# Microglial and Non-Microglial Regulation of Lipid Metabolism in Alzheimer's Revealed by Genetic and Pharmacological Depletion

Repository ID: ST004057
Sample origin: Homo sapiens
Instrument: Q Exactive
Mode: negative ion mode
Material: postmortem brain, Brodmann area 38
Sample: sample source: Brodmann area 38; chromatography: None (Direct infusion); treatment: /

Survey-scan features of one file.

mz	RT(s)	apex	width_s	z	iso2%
792.547	202	3.7e5	9	-	-
628.538	202	3.6e5	5	-	-
834.480	202	3.4e5	21	-	-
838.585	202	3.3e5	5	-	-
716.517	202	3.1e5	6	-	-
908.633	202	2.9e5	9	-	-
573.307	202	2.7e5	8	-	-
887.840	202	2.4e5	4	-	-
595.883	202	2.2e5	2	-	-
698.966	202	2.1e5	5	-	-
576.442	202	2.1e5	9	-	-
759.933	202	1.9e5	6	-	-
752.507	202	1.7e5	3	-	-
974.529	202	1.7e5	9	-	-
790.530	203	3.3e6	7	1	-
766.532	203	2.9e6	8	1	-
778.568	203	1.3e6	8	1	-
748.519	203	1.1e6	8	-	-
726.537	203	9.1e5	11	-	-
762.500	203	7.1e5	8	-	-
764.517	203	5.3e5	19	-	-
700.521	203	5.2e5	8	1	-
753.488	203	4.2e5	5	2	-
731.500	203	2.3e5	4	-	-
588.413	203	2.3e5	3	-	-
745.551	203	1.7e5	9	-	-
728.554	204	1.9e5	9	-	-
772.521	205	4.6e5	8	-	-
768.538	205	2.6e5	6	-	-
748.470	205	2.0e5	9	-	-
726.939	205	1.7e5	5	-	-
833.512	206	1.1e6	8	-	-
746.506	206	7.1e5	8	-	-
749.526	206	4.7e5	7	-	-
797.044	206	3.6e5	6	-	-
688.476	206	3.6e5	10	-	-
792.538	206	3.3e5	8	-	-
701.506	206	2.8e5	10	-	-
675.442	206	2.5e5	6	-	-
752.543	206	2.1e5	6	-	-
